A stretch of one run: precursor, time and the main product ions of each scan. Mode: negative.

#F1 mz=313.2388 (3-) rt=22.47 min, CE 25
313.2383 / 100
75.0065 / 77
114.9346 / 55
244.8968 / 48
248.9731 / 44
97.4755 / 32
75.0104 / 27
97.4808 / 24
924.5447 / 21
474.7385 / 21
669.3263 / 20
512.4898 / 19
154.0719 / 17
81.6828 / 17
86.7471 / 17
122.9382 / 17

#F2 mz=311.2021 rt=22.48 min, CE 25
174.9554 / 100
146.9601 / 10
245.1239 / 7

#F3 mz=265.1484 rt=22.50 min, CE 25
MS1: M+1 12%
265.1481 / 100
97.4802 / 22
189.5530 / 12
240.2878 / 9

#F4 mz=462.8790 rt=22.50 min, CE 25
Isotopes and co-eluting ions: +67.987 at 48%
97.4794 / 100
190.9276 / 85
114.0791 / 63
78.6387 / 59
162.0461 / 57
156.6590 / 57
88.5674 / 54

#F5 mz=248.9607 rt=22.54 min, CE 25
112.9844 / 100

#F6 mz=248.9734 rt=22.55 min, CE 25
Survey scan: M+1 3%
248.9732 / 100
112.9844 / 1

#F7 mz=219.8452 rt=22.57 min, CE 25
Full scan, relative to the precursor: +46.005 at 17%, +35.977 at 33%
219.8454 / 100
129.8666 / 7
122.0342 / 7
163.0957 / 6

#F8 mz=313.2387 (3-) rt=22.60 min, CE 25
313.2378 / 100
75.0067 / 64
114.9349 / 60
248.9740 / 59
97.4806 / 31
97.4751 / 23
786.8506 / 20
645.2024 / 20
269.2146 / 19

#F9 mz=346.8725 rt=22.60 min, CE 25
248.9730 / 100
346.8700 / 18
97.4794 / 13
125.0298 / 10
171.6119 / 6

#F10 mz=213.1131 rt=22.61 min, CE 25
213.1127 / 100
78.9169 / 57
169.1220 / 51
150.8693 / 28
86.8791 / 27
105.9233 / 27
112.8522 / 26
152.8565 / 22

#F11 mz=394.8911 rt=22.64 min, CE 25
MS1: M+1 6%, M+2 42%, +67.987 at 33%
190.9279 / 100
146.9380 / 67
97.4797 / 14
119.3280 / 12
82.5542 / 12
219.4828 / 11

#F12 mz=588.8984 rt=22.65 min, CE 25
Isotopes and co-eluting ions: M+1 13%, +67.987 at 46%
97.4760 / 100
112.9838 / 98
148.5580 / 75
100.4636 / 73
269.2354 / 73
207.0504 / 66
93.4680 / 64
89.2375 / 62
120.5635 / 61

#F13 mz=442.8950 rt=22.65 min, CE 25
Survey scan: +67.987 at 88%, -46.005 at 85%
102.9548 / 100
97.4812 / 62
195.1066 / 56

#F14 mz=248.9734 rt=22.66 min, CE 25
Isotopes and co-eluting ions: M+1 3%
248.9732 / 100
112.9842 / 1

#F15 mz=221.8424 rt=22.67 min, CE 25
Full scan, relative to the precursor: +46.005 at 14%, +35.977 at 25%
221.8421 / 100
123.9006 / 10
187.0033 / 9
145.9297 / 8

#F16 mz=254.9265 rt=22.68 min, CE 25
186.9400 / 100
78.9572 / 8
218.9087 / 8

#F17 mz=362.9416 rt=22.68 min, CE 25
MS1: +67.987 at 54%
158.9773 / 100
226.9654 / 21
191.0476 / 18
311.9293 / 17
226.0430 / 15

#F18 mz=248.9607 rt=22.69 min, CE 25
112.9843 / 100

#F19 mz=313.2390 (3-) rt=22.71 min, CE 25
114.9351 / 100
248.9722 / 68
313.2358 / 49
75.0067 / 35
97.4778 / 27
655.0026 / 14
587.5463 / 12
407.6056 / 12
779.6808 / 11
633.3806 / 10
426.0535 / 10
635.0169 / 10
85.9387 / 10
530.2687 / 9
79.3719 / 9
78.9194 / 9
394.3830 / 9

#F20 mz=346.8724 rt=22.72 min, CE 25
248.9731 / 100
346.8717 / 20
97.4796 / 4
305.6164 / 3
247.5398 / 3

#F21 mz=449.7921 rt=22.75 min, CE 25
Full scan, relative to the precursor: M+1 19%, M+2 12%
97.4771 / 100
261.8542 / 87
269.6875 / 80
259.6400 / 75
82.7000 / 73
305.6927 / 73

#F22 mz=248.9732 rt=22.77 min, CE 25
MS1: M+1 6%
248.9732 / 100
112.9843 / 1

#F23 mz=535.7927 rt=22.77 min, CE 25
97.4785 / 100
449.3427 / 32
80.7961 / 26
97.9032 / 25
137.9148 / 24

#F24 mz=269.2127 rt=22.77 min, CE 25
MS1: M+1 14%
269.2121 / 100
156.3798 / 9
211.5788 / 7
140.0923 / 7

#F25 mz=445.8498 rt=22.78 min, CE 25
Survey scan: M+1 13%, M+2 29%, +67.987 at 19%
146.9381 / 100
97.4769 / 84
147.7518 / 42
371.5078 / 41
102.9474 / 39
123.9920 / 34
92.5389 / 32

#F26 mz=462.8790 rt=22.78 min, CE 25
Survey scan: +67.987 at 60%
190.9279 / 100
244.0274 / 57
84.9606 / 55
120.0938 / 55

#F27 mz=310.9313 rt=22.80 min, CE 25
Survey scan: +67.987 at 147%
174.9555 / 100
146.9600 / 8
104.9004 / 5

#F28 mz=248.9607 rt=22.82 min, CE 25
112.9844 / 100

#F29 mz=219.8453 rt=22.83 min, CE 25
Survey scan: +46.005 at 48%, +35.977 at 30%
219.8450 / 100
129.8665 / 10
161.8572 / 9
138.8903 / 7

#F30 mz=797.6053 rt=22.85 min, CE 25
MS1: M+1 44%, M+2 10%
288.2933 / 100
241.2179 / 39
737.5828 / 35
128.9827 / 24
237.8003 / 23
297.8494 / 23
244.2516 / 22
90.0281 / 21
98.1103 / 20

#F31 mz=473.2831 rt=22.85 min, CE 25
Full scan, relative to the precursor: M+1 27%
270.0070 / 100
98.0788 / 99
85.9851 / 92
312.3451 / 89
195.1584 / 89

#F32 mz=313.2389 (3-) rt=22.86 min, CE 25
313.2382 / 100
75.0065 / 74
244.8968 / 56
97.4772 / 54
248.9732 / 48
114.9349 / 37
269.2116 / 30
171.5040 / 28
86.0539 / 25
168.3669 / 24
102.1761 / 24
141.5552 / 23
99.2077 / 23
146.0249 / 23
242.0896 / 21

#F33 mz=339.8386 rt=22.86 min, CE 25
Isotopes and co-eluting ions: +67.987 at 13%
97.4806 / 100
97.4753 / 76
158.2828 / 50
163.2462 / 48
166.5560 / 48
112.3772 / 48
114.8220 / 45

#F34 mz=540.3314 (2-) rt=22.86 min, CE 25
97.4803 / 100
817.4272 / 93
389.5717 / 81
88.8329 / 74
231.6346 / 72
187.2665 / 72
166.5272 / 72
158.5106 / 68

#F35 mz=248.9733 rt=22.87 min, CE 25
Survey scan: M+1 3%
248.9732 / 100
112.9845 / 1

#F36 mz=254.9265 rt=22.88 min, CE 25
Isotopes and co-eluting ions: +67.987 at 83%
186.9401 / 100
78.9569 / 12
145.9225 / 9
112.9843 / 8
86.9695 / 7

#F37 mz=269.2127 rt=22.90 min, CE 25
269.2125 / 100
255.9320 / 8
212.1117 / 7
99.9857 / 7
84.0508 / 7
260.8683 / 7
146.8457 / 7

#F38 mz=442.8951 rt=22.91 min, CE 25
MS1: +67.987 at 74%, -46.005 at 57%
102.9554 / 100
264.3042 / 56
333.1208 / 56
405.8416 / 55
331.7087 / 53
219.0393 / 52
170.9439 / 52
211.9864 / 51
425.8060 / 51
139.0253 / 50
152.0892 / 49
309.1949 / 47
307.7419 / 47

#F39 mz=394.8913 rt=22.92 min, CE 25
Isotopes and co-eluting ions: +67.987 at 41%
190.9278 / 100
146.9378 / 73
281.0974 / 33
338.1581 / 31
328.3251 / 31
172.0138 / 30
78.0268 / 30
131.0372 / 28

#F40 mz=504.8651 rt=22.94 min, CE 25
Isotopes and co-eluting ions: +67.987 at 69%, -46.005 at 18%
232.9139 / 100
97.4786 / 99
117.2699 / 82
168.2694 / 69
91.1358 / 66

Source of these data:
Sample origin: Homo sapiens
MS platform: Thermo Q Exactive Orbitrap
Preparation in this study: Cell pellets extracted with methanol-chloroform, organic phase dried and reconstituted in 50% isopropanol/acetonitrile; reversed-phase C18 UPLC (CSH), Q Exactive Orbitrap, DDA, positive and negative modes.
Medium: DMEM with 10% fetal bovine serum
Genotype: STBD1 knockdown (shSTBD1)
Method: negative ion mode
Strain: RCC4
Material: renal cancer cells
Extract: methanol-chloroform lipid extraction
Title: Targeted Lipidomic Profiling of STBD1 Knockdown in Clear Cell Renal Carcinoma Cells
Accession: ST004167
